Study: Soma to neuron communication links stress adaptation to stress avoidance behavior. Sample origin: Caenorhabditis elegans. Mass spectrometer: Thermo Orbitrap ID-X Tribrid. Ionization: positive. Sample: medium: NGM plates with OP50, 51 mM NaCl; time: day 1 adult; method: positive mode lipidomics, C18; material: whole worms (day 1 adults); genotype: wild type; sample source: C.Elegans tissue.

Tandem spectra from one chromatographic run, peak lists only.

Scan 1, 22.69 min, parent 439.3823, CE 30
strong (>30%): 67.142 293.069 131.993 157.608 325.670

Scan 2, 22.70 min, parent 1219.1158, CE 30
strong (>30%): 917.825 192.918 377.310 130.280

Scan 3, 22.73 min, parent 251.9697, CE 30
strong (>30%): 102.128
medium (5-30%): 78.474

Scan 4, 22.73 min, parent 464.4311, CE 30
strong (>30%): 74.096
medium (5-30%): 88.112 410.077 453.718

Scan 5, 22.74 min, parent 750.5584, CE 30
strong (>30%): 88.112
weak (<5%): 211.195 497.179 354.792

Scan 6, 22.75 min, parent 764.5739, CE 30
strong (>30%): 102.128
weak (<5%): 723.226 258.935 283.291 299.085 212.145

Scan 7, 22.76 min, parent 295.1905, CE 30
strong (>30%): 144.675 158.634 65.463

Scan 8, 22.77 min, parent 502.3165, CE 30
strong (>30%): 88.112
medium (5-30%): 81.139 221.844 81.751 64.057 202.483 100.830

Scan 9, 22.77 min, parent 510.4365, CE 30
strong (>30%): 89.789 169.230 56.324

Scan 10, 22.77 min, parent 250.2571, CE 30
strong (>30%): 132.138 133.141
medium (5-30%): 119.126 118.123 148.983 130.023

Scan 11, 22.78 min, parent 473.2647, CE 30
strong (>30%): 59.060
medium (5-30%): 65.854 88.609 232.286 89.733 113.510

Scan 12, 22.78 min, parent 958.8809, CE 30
strong (>30%): 206.754 232.368 488.930 479.361

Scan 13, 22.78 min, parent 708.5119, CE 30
strong (>30%): 495.269 551.330 663.443 171.801 607.387 399.415 189.963
medium (5-30%): 80.910

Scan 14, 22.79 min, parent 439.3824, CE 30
strong (>30%): 89.060 382.453 210.629 277.577 132.099

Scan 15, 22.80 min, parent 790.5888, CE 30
strong (>30%): 133.086 307.509 107.721 137.727 152.768

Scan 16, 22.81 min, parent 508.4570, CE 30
strong (>30%): 88.112 118.121 495.072 100.930 449.112

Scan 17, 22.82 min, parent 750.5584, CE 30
strong (>30%): 88.112
weak (<5%): 292.280 518.426 498.715

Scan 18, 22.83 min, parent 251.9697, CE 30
strong (>30%): 102.128
medium (5-30%): 119.951 244.991 173.819

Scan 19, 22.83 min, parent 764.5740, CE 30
strong (>30%): 102.128

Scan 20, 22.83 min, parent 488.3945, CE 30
strong (>30%): 270.442 191.328 109.895 362.288 165.931

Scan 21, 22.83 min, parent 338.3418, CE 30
strong (>30%): 338.343
medium (5-30%): 218.726 256.266 69.614 138.505 51.487 92.897

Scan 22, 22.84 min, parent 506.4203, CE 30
strong (>30%): 88.112 172.995 135.118 133.983

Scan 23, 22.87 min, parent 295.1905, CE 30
strong (>30%): 174.147 215.158 52.954 67.979

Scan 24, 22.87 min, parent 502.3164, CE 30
strong (>30%): 88.112 94.008 91.014 339.962 453.031
medium (5-30%): 73.885 450.752 180.045

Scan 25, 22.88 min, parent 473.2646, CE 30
strong (>30%): 59.060
medium (5-30%): 97.464 69.187 124.104 165.227 323.593 80.462 162.780

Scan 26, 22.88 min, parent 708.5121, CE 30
strong (>30%): 495.264 551.332 607.390 195.074 85.938

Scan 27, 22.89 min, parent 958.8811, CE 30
strong (>30%): 212.816 114.379 577.505 197.384 182.429

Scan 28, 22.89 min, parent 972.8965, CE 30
strong (>30%): 787.032 314.050 884.029 109.134 140.869

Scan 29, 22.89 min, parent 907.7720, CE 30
strong (>30%): 907.781 695.204
medium (5-30%): 496.875 208.220 230.122

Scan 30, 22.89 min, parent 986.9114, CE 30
strong (>30%): 587.248 427.328 421.119

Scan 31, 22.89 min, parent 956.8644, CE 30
strong (>30%): 101.404 184.014 112.279 107.387 147.542

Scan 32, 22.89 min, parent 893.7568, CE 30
strong (>30%): 893.765
medium (5-30%): 106.963 270.259 95.086 199.005

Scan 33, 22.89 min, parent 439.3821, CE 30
strong (>30%): 133.085 89.060 332.663 85.713 110.704 132.751

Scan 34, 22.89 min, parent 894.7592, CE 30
strong (>30%): 435.611 577.560 103.665 592.140 220.581

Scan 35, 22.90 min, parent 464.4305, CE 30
strong (>30%): 74.096
medium (5-30%): 88.112 67.020
weak (<5%): 100.119

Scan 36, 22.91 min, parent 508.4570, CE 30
strong (>30%): 88.112
medium (5-30%): 125.866 111.942 123.973

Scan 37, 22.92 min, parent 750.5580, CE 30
strong (>30%): 88.112
weak (<5%): 181.086 143.163 661.177 236.994

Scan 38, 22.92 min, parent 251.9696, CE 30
strong (>30%): 102.128
medium (5-30%): 51.935 173.369 109.729

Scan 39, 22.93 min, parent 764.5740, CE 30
strong (>30%): 102.128
weak (<5%): 468.476 221.234 101.061

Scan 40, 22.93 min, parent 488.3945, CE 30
strong (>30%): 74.097 152.143 132.410 95.583 125.515 88.112 86.411

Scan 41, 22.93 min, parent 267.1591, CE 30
strong (>30%): 74.766 56.374 97.017 125.510 61.581 64.474

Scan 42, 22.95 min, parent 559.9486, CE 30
strong (>30%): 543.909 80.683 68.150 96.320 64.460 392.900 67.224 146.640

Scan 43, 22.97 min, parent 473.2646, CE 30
strong (>30%): 59.060
medium (5-30%): 315.601 171.820 70.808 114.774 63.295 53.738

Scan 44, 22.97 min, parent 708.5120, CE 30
strong (>30%): 551.329 495.267 607.390 342.803 188.120
medium (5-30%): 524.602 105.033 238.751 245.036

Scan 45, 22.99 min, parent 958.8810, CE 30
strong (>30%): 110.556 416.603 209.469 194.351

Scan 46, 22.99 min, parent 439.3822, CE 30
strong (>30%): 133.087 62.905 61.859 82.794 52.900 59.551

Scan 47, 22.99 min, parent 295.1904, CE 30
strong (>30%): 138.748 118.118 252.670 167.942 255.431 146.795

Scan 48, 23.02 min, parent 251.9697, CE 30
strong (>30%): 102.127
medium (5-30%): 88.112 62.369 194.800 64.166

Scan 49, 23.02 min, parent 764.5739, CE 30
strong (>30%): 102.127
weak (<5%): 567.004 538.785 87.049

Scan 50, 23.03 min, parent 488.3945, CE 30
strong (>30%): 88.112 117.685 451.554 104.308

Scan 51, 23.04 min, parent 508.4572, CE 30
strong (>30%): 88.112 118.123 102.127 195.041 247.921 70.993

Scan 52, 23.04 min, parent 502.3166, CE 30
strong (>30%): 88.112
medium (5-30%): 333.553 119.627 423.963 75.179 333.698

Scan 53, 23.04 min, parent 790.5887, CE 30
strong (>30%): 89.060 133.086 241.832 136.178 115.943 786.575

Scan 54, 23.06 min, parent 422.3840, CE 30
strong (>30%): 80.593 282.304

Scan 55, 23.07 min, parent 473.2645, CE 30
strong (>30%): 59.060 88.112
medium (5-30%): 377.937

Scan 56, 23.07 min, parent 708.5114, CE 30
strong (>30%): 551.329 607.393 495.267 108.136 627.421
medium (5-30%): 94.935 158.830 123.993

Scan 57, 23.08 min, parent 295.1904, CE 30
strong (>30%): 156.041 75.949 149.873 55.479

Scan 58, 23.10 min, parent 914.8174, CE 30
strong (>30%): 270.072 97.126 95.660

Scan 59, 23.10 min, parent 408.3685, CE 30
strong (>30%): 61.782 65.845 55.993 52.745 80.861 178.759 106.907 79.801

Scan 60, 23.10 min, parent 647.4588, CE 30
strong (>30%): 647.457
medium (5-30%): 199.921 418.190 307.058 434.466 589.551

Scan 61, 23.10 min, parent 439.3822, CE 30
strong (>30%): 89.060 428.125 88.112 128.081 412.861 369.736 62.909

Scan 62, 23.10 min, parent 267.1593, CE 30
strong (>30%): 102.128 106.263 130.720 50.363 263.020 218.294 111.888

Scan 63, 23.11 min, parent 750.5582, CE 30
strong (>30%): 88.112
weak (<5%): 279.444 462.329 147.762 250.289

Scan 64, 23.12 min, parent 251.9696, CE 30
strong (>30%): 102.128
medium (5-30%): 52.013 58.479 86.750 214.746 140.908 169.333 90.758

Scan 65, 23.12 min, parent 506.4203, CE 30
strong (>30%): 88.112 93.144 73.153 411.876 286.419 390.400

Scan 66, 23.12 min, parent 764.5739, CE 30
strong (>30%): 102.127
weak (<5%): 254.975 644.739 130.001 168.013 164.185

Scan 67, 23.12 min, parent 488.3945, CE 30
strong (>30%): 109.173 91.820

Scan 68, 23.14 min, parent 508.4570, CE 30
strong (>30%): 88.112 118.122
medium (5-30%): 124.184 66.638 104.285 438.604 184.818 70.799

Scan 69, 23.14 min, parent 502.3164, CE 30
strong (>30%): 88.112
medium (5-30%): 60.387 131.764 78.874 76.988 61.775

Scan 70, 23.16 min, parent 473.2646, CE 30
strong (>30%): 59.060
medium (5-30%): 148.521 213.367

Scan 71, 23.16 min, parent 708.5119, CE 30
strong (>30%): 551.329 607.391 495.271 471.504 103.998 183.810 601.985
medium (5-30%): 602.105

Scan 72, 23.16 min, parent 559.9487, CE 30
strong (>30%): 543.905 88.112 163.127 195.782 104.969

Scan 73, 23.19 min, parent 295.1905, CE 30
strong (>30%): 188.044 55.194 147.432 84.485 80.479

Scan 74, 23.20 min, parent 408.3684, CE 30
strong (>30%): 60.998 102.994 212.977 71.011
